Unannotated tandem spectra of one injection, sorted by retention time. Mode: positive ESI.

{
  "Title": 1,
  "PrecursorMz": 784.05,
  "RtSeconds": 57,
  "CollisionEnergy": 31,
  "data": {"270.96": 0.06, "288.87": 0.08, "324.90": 1.00, "342.74": 0.03, "450.79": 0.02, "485.85": 0.11, "486.65": 0.84, "504.54": 0.07, "648.18": 0.04, "648.90": 0.16, "666.27": 0.03, "666.92": 0.06}
}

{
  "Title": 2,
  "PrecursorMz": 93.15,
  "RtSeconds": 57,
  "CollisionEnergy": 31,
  "data": {"57.14": 0.13, "75.11": 1.00}
}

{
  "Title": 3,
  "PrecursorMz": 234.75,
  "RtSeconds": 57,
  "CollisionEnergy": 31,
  "data": {"72.21": 0.02, "118.07": 1.00, "147.08": 0.01, "161.66": 0.01, "163.21": 0.01, "175.15": 0.01, "179.12": 0.07, "190.21": 0.02, "191.23": 0.03, "192.25": 0.01, "207.14": 0.01, "216.45": 0.05, "217.18": 0.17, "218.13": 0.01, "234.80": 0.02}
}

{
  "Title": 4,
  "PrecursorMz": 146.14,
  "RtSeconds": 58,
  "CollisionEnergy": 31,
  "data": {"60.18": 0.15, "85.24": 0.03, "86.14": 0.22, "87.08": 0.94, "88.19": 0.03, "104.08": 0.73, "105.11": 0.02, "111.16": 0.02, "127.23": 0.05, "128.15": 1.00, "129.07": 0.49, "130.06": 0.02, "146.18": 0.02}
}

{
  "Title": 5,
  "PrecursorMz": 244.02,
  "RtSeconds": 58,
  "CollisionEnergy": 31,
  "data": {"112.09": 1.00}
}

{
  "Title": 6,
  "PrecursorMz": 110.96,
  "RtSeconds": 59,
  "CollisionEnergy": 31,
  "data": {"68.15": 0.12, "69.06": 0.14, "82.04": 0.58, "83.13": 0.47, "84.22": 1.00, "94.11": 0.39, "111.28": 0.07}
}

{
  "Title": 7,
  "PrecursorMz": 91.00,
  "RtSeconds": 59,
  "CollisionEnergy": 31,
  "data": {"73.19": 1.00}
}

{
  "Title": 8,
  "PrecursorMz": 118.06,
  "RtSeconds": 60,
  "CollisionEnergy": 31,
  "data": {"72.11": 1.00}
}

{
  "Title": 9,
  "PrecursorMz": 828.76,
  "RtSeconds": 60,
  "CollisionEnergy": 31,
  "data": {"450.35": 0.31, "486.46": 0.95, "601.35": 0.92, "611.24": 0.34, "632.00": 1.00, "648.92": 0.17, "748.28": 0.57, "773.76": 0.30, "778.79": 0.52, "810.37": 0.35}
}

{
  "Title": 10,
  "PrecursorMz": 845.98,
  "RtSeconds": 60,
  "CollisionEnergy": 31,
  "data": {"324.95": 0.04, "486.78": 1.00, "539.09": 0.18, "648.10": 0.62, "648.87": 0.64, "666.72": 0.52, "667.33": 0.04, "676.10": 0.05, "759.03": 0.09, "774.99": 0.16, "807.56": 0.25, "810.83": 0.48, "815.79": 0.43, "828.00": 0.38, "828.88": 0.75}
}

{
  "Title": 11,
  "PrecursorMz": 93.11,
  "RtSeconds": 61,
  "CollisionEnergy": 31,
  "data": {"57.12": 0.07, "75.17": 1.00}
}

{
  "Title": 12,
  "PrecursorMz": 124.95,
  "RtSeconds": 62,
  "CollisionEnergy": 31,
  "data": {"57.14": 0.02, "67.15": 0.03, "68.05": 0.11, "69.06": 0.09, "79.07": 0.12, "80.06": 0.02, "81.12": 0.24, "82.17": 0.10, "83.24": 0.04, "93.10": 0.02, "95.11": 0.04, "96.14": 0.10, "97.17": 0.35, "106.06": 0.10, "107.08": 1.00, "108.17": 0.14, "115.77": 0.01, "125.19": 0.04}
}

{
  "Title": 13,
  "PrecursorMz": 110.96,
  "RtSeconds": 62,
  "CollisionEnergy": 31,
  "data": {"55.31": 0.05, "57.20": 0.01, "65.21": 0.02, "67.27": 0.15, "68.08": 0.20, "69.15": 0.61, "73.24": 0.02, "81.27": 0.02, "81.98": 0.09, "83.16": 0.72, "84.31": 0.06, "90.81": 0.02, "93.10": 1.00, "94.17": 0.06, "95.26": 0.04, "96.08": 0.03, "111.09": 0.17}
}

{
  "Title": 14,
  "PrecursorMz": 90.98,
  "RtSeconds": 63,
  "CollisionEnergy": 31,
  "data": {"62.09": 0.06, "72.07": 1.00, "73.05": 0.51}
}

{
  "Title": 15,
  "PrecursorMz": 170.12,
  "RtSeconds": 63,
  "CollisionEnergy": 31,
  "data": {"124.11": 1.00, "153.00": 0.21}
}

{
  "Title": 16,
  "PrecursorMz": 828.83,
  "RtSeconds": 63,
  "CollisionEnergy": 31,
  "data": {"289.02": 0.10, "324.99": 0.86, "486.21": 1.00, "486.98": 0.81, "488.20": 0.27, "504.74": 0.21, "534.21": 0.25, "546.15": 0.16, "648.85": 0.89, "650.97": 0.27, "652.40": 0.17, "653.51": 0.06, "681.89": 0.06, "686.59": 0.14, "772.24": 0.26, "785.39": 0.14, "809.71": 0.49, "810.79": 0.35}
}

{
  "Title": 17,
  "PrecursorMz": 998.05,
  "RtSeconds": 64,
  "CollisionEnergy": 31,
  "data": {"289.04": 0.03, "324.33": 0.06, "324.95": 0.59, "450.81": 0.03, "485.69": 0.08, "486.67": 1.00, "504.64": 0.04, "612.86": 0.02, "647.94": 0.06, "648.81": 0.48, "666.71": 0.08, "809.95": 0.02, "810.77": 0.09, "828.84": 0.04}
}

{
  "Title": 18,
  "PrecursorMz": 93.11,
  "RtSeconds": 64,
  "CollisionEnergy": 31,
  "data": {"57.09": 0.11, "75.04": 1.00}
}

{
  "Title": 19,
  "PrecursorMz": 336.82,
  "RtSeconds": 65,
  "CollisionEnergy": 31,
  "data": {"169.19": 1.00}
}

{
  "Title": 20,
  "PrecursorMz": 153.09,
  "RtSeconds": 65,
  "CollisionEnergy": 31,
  "data": {"102.15": 0.01, "107.08": 0.34, "136.05": 1.00}
}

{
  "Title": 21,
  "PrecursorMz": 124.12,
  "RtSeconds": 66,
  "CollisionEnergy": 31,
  "data": {"57.15": 0.02, "67.89": 0.01, "69.07": 0.01, "72.92": 0.01, "80.21": 0.02, "81.15": 0.02, "96.97": 0.01, "106.12": 0.06, "107.23": 0.02, "124.07": 1.00}
}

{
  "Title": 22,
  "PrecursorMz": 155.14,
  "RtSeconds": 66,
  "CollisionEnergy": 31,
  "data": {"102.13": 0.01, "107.20": 0.09, "108.11": 0.28, "109.10": 0.31, "136.21": 0.08, "137.08": 1.00, "138.11": 0.98}
}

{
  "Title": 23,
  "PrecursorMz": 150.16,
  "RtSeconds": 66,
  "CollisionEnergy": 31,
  "data": {"104.13": 0.32, "133.05": 1.00, "134.14": 0.02}
}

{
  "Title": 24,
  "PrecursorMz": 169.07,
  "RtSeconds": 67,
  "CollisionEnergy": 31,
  "data": {"78.11": 0.02, "123.11": 0.01, "124.17": 0.03, "126.10": 0.05, "141.04": 1.00, "142.17": 0.05, "151.09": 0.10, "152.06": 0.25, "153.07": 0.02, "169.08": 0.02}
}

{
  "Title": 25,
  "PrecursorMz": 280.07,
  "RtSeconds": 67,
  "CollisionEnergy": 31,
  "data": {"262.12": 1.00}
}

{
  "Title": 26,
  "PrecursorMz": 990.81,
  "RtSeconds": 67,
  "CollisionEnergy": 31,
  "data": {"325.07": 0.10, "404.86": 0.51, "454.12": 0.23, "486.92": 0.82, "648.62": 0.75, "745.54": 0.47, "810.98": 0.21, "924.75": 0.08, "926.14": 0.11, "927.23": 0.28, "933.51": 1.00, "973.02": 0.07}
}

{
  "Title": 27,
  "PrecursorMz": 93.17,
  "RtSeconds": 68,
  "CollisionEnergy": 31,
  "data": {"57.08": 0.07, "75.06": 1.00}
}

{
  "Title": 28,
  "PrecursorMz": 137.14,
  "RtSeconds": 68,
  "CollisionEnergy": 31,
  "data": {"64.16": 0.03, "65.13": 0.08, "73.05": 0.08, "81.22": 0.08, "85.05": 0.02, "90.06": 0.08, "91.16": 0.09, "92.25": 0.03, "93.23": 0.04, "94.08": 0.08, "95.08": 0.17, "100.07": 0.03, "108.24": 0.09, "109.12": 0.05, "110.08": 0.10, "119.10": 0.81, "120.18": 0.05, "137.05": 1.00}
}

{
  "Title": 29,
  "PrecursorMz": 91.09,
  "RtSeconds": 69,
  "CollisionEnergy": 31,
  "data": {"72.21": 1.00}
}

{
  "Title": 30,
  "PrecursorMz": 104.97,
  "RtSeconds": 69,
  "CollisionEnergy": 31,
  "data": {"56.20": 0.03, "58.21": 0.10, "59.15": 0.03, "62.06": 0.06, "73.09": 1.00, "76.04": 0.08, "77.16": 0.02, "86.10": 0.19, "87.12": 0.14, "89.12": 0.57, "91.06": 0.01}
}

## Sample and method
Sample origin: Rattus norvegicus
Acquired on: Thermo Q Exactive Orbitrap
Material: brain tissue
Method: positive mode, reversed phase C18-PFP
Sample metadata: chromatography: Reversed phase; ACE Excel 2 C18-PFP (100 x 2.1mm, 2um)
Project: Cocaine administration and withdrawal
